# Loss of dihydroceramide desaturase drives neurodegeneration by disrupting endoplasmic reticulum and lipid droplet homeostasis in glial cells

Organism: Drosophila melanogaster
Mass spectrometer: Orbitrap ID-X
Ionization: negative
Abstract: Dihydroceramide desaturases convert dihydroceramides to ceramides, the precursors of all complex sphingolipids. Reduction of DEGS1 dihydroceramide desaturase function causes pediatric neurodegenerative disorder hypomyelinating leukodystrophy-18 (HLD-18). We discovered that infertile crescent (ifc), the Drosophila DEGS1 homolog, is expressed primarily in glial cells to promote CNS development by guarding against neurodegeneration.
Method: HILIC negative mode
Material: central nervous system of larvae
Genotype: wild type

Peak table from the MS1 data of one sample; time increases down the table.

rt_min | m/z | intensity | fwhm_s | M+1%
1.74 | 105.046 | 4.0e3 | 12 | -
1.74 | 156.057 | 4.0e3 | 9 | -
1.74 | 94.005 | 4.0e3 | 14 | -
1.74 | 162.067 | 4.0e3 | 14 | -
1.74 | 107.024 | 3.7e3 | 25 | -
1.74 | 146.036 | 3.7e3 | 24 | -
1.74 | 163.026 | 3.6e3 | 12 | -
1.74 | 135.056 | 3.5e3 | 20 | -
1.74 | 68.996 | 3.4e3 | 12 | -
1.74 | 239.140 | 3.2e3 | 25 | -
1.74 | 125.900 | 3.1e3 | 14 | -
1.74 | 312.172 | 3.1e3 | 22 | -
1.74 | 112.040 | 2.6e3 | 18 | -
1.74 | 147.056 | 2.6e3 | 31 | -
1.74 | 185.082 | 2.6e3 | 20 | -
1.74 | 196.063 | 2.5e3 | 11 | -
1.74 | 161.047 | 2.5e3 | 7 | -
1.74 | 100.926 | 2.3e3 | 11 | -
1.74 | 243.088 | 2.2e3 | 18 | -
1.74 | 189.076 | 2.2e3 | 9 | -
1.74 | 333.156 | 1.8e3 | 13 | -
1.77 | 135.943 | 1.9e4 | 11 | 14
1.77 | 68.013 | 1.4e4 | 12 | -
1.77 | 115.040 | 1.1e4 | 5 | -
1.77 | 137.035 | 9.8e3 | 14 | -
1.77 | 139.051 | 9.8e3 | 7 | -
1.77 | 136.051 | 6.7e3 | 33 | -
1.77 | 122.025 | 5.4e3 | 9 | -
1.77 | 87.045 | 5.0e3 | 11 | -
1.77 | 132.057 | 4.9e3 | 42 | -
1.77 | 118.927 | 4.6e3 | 12 | -
1.77 | 72.993 | 4.3e3 | 9 | -
1.77 | 151.051 | 4.0e3 | 11 | -
1.77 | 82.041 | 3.9e3 | 9 | -
1.77 | 199.061 | 3.6e3 | 18 | -
1.77 | 149.035 | 3.2e3 | 16 | -
1.77 | 176.071 | 3.0e3 | 7 | -
1.77 | 203.057 | 2.8e3 | 12 | -
1.77 | 131.036 | 2.7e3 | 12 | -
1.77 | 87.003 | 2.5e3 | 14 | -
1.77 | 187.061 | 2.5e3 | 9 | -
1.77 | 140.025 | 2.3e3 | 36 | -
1.77 | 167.046 | 2.2e3 | 18 | -
1.77 | 175.062 | 2.1e3 | 12 | -
1.77 | 174.067 | 2.1e3 | 29 | -
1.77 | 213.077 | 2.1e3 | 29 | -
1.77 | 257.103 | 2.0e3 | 16 | -
1.77 | 217.108 | 2.0e3 | 16 | -
1.77 | 163.051 | 1.7e3 | 20 | -
1.80 | 89.020 | 1.8e4 | 7 | -
1.80 | 173.494 | 1.8e4 | 9 | -
1.80 | 173.045 | 1.3e4 | 7 | -
1.80 | 130.051 | 9.6e3 | 7 | -
1.80 | 99.009 | 8.3e3 | 7 | -
1.80 | 144.045 | 8.2e3 | 9 | -
1.80 | 147.066 | 8.0e3 | 9 | -
1.80 | 146.046 | 7.6e3 | 9 | -
1.80 | 138.030 | 7.5e3 | 9 | -
1.80 | 188.046 | 6.2e3 | 9 | -
1.80 | 164.046 | 5.8e3 | 9 | -
1.80 | 143.071 | 5.7e3 | 7 | -
1.80 | 129.056 | 5.5e3 | 18 | -
1.80 | 133.050 | 5.3e3 | 7 | -
1.80 | 111.009 | 4.9e3 | 9 | -
1.80 | 134.036 | 4.8e3 | 11 | -
1.80 | 156.066 | 4.5e3 | 9 | -
1.80 | 160.051 | 3.8e3 | 7 | -
1.80 | 144.030 | 3.6e3 | 9 | -
1.80 | 117.018 | 3.6e3 | 16 | -
1.80 | 158.047 | 3.5e3 | 12 | -
1.80 | 89.013 | 3.5e3 | 7 | -
1.80 | 229.145 | 3.4e3 | 5 | -
1.80 | 94.030 | 3.3e3 | 16 | -
1.80 | 110.036 | 3.3e3 | 9 | -
1.80 | 123.020 | 3.2e3 | 20 | -
1.80 | 178.062 | 3.2e3 | 14 | -
1.80 | 136.015 | 2.8e3 | 16 | -
1.80 | 163.061 | 2.7e3 | 11 | -
1.80 | 203.092 | 2.7e3 | 14 | -
1.80 | 150.067 | 2.5e3 | 42 | -
1.80 | 233.103 | 2.4e3 | 9 | -
1.80 | 132.923 | 2.4e3 | 16 | -
1.80 | 97.066 | 2.3e3 | 51 | -
1.80 | 118.030 | 2.0e3 | 51 | -
1.80 | 125.061 | 1.7e3 | 25 | -
1.83 | 93.001 | 1.3e4 | 9 | -
1.83 | 73.029 | 1.0e4 | 57 | -
1.83 | 155.009 | 9.2e3 | 9 | -
1.83 | 116.035 | 8.7e3 | 14 | -
1.83 | 103.039 | 7.4e3 | 11 | -
1.83 | 117.055 | 6.6e3 | 11 | -
1.83 | 114.019 | 6.3e3 | 11 | -
1.83 | 101.061 | 5.8e3 | 14 | -
1.83 | 171.032 | 5.3e3 | 13 | -
1.83 | 118.051 | 5.2e3 | 11 | -
1.83 | 96.960 | 4.9e3 | 9 | -
1.83 | 115.076 | 4.7e3 | 18 | -
1.83 | 74.991 | 4.6e3 | 18 | -
1.83 | 143.107 | 4.3e3 | 11 | -
1.83 | 119.034 | 4.2e3 | 7 | -
1.83 | 110.940 | 3.9e3 | 38 | -
1.83 | 111.056 | 3.6e3 | 48 | -
1.83 | 96.976 | 3.4e3 | 66 | -
1.83 | 160.040 | 3.2e3 | 11 | -
1.83 | 112.040 | 3.1e3 | 24 | -
1.83 | 84.020 | 2.1e3 | 29 | -
1.83 | 73.029 | 2.1e3 | 36 | -
1.83 | 158.082 | 2.0e3 | 45 | -
1.83 | 161.082 | 1.9e3 | 16 | -
1.83 | 164.035 | 1.9e3 | 44 | -
1.83 | 97.029 | 1.9e3 | 62 | -
1.86 | 357.089 | 1.7e4 | 7 | -
1.86 | 283.259 | 1.4e4 | 7 | -
1.86 | 147.030 | 6.9e3 | 16 | -
1.86 | 101.024 | 6.5e3 | 20 | -
1.86 | 172.958 | 5.5e3 | 14 | -
1.86 | 148.040 | 5.5e3 | 11 | -
1.86 | 129.038 | 4.7e3 | 18 | -
1.86 | 283.257 | 4.4e3 | 16 | -
1.86 | 81.046 | 3.9e3 | 14 | -
1.86 | 135.045 | 3.6e3 | 27 | -
1.86 | 189.077 | 3.4e3 | 9 | -
1.86 | 154.087 | 3.3e3 | 87 | -
1.86 | 161.045 | 3.3e3 | 16 | -
1.86 | 159.066 | 3.2e3 | 66 | -
1.86 | 150.056 | 2.8e3 | 25 | -
1.86 | 136.040 | 2.8e3 | 14 | -
1.86 | 213.186 | 2.1e3 | 31 | -
1.89 | 255.229 | 1.9e4 | 16 | -
1.89 | 165.019 | 1.4e4 | 11 | -
1.89 | 169.098 | 6.2e3 | 18 | -
1.89 | 114.056 | 5.1e3 | 14 | -
1.89 | 141.030 | 2.8e3 | 9 | -
1.89 | 127.051 | 2.6e3 | 23 | -
1.89 | 134.894 | 2.5e3 | 26 | -
1.89 | 227.960 | 1.7e3 | 24 | -
1.92 | 80.965 | 1.1e4 | 66 | -
1.92 | 168.998 | 5.3e3 | 6 | -
1.95 | 129.038 | 2.2e4 | 18 | -
1.95 | 76.969 | 4.1e3 | 68 | -
1.98 | 75.009 | 1.1e4 | 37 | -
1.98 | 116.072 | 9.2e3 | 63 | -
1.98 | 123.902 | 5.3e3 | 7 | -
1.98 | 171.139 | 5.0e3 | 11 | -
1.98 | 339.123 | 4.7e3 | 22 | -
1.98 | 302.001 | 4.0e3 | 17 | -
1.98 | 115.040 | 3.9e3 | 11 | -
1.98 | 327.997 | 2.6e3 | 18 | -
1.98 | 157.087 | 2.5e3 | 31 | -
1.98 | 279.060 | 2.4e3 | 17 | -
1.98 | 86.025 | 2.3e3 | 17 | -
1.98 | 125.900 | 2.2e3 | 26 | -
1.98 | 103.004 | 2.2e3 | 13 | -
1.98 | 77.014 | 1.9e3 | 29 | -
1.98 | 117.030 | 1.8e3 | 24 | -
2.01 | 157.123 | 1.4e4 | 72 | -
2.01 | 111.018 | 9.4e3 | 7 | -
2.01 | 199.170 | 6.6e3 | 70 | -
2.01 | 148.040 | 6.5e3 | 9 | -
2.01 | 102.056 | 5.2e3 | 22 | -
2.01 | 146.046 | 4.6e3 | 28 | -
2.01 | 279.233 | 4.3e3 | 70 | -
2.01 | 171.102 | 4.2e3 | 20 | -
2.01 | 139.051 | 3.7e3 | 20 | -
2.01 | 141.030 | 3.3e3 | 9 | -
2.01 | 164.071 | 2.9e3 | 18 | -
2.01 | 115.051 | 2.8e3 | 37 | -
2.01 | 94.030 | 2.7e3 | 20 | -
2.01 | 146.025 | 2.3e3 | 57 | -
2.01 | 156.041 | 2.2e3 | 9 | -
2.01 | 94.004 | 2.0e3 | 11 | -
2.01 | 217.021 | 1.9e3 | 48 | -
2.04 | 99.019 | 8.0e3 | 18 | -
2.04 | 116.035 | 6.5e3 | 31 | -
2.04 | 136.943 | 6.3e3 | 29 | -
2.04 | 159.031 | 5.0e3 | 18 | -
2.04 | 112.004 | 3.9e3 | 13 | -
2.04 | 267.233 | 1.8e3 | 28 | -
2.07 | 129.056 | 6.1e3 | 17 | -
2.07 | 171.139 | 5.6e3 | 7 | -
2.07 | 114.019 | 4.5e3 | 15 | -
2.07 | 93.034 | 3.4e3 | 13 | -
2.07 | 127.051 | 3.2e3 | 11 | -
2.07 | 241.108 | 2.5e3 | 33 | -
2.07 | 127.015 | 2.0e3 | 36 | -
2.10 | 112.051 | 1.1e4 | 55 | -
2.10 | 143.035 | 6.3e3 | 20 | -
2.10 | 173.495 | 5.1e3 | 33 | -
2.10 | 142.051 | 5.1e3 | 20 | -
2.10 | 115.076 | 4.4e3 | 15 | -
2.10 | 108.020 | 4.0e3 | 13 | -
2.10 | 124.040 | 3.0e3 | 20 | -
2.10 | 181.052 | 2.8e3 | 24 | -
2.10 | 326.187 | 1.8e3 | 93 | -
2.13 | 76.970 | 2.0e4 | 28 | -
2.13 | 96.977 | 1.3e4 | 66 | -
2.13 | 81.046 | 3.9e3 | 17 | -
2.13 | 142.041 | 3.2e3 | 15 | -
2.13 | 117.056 | 2.3e3 | 26 | -
2.16 | 126.903 | 1.0e4 | 18 | -
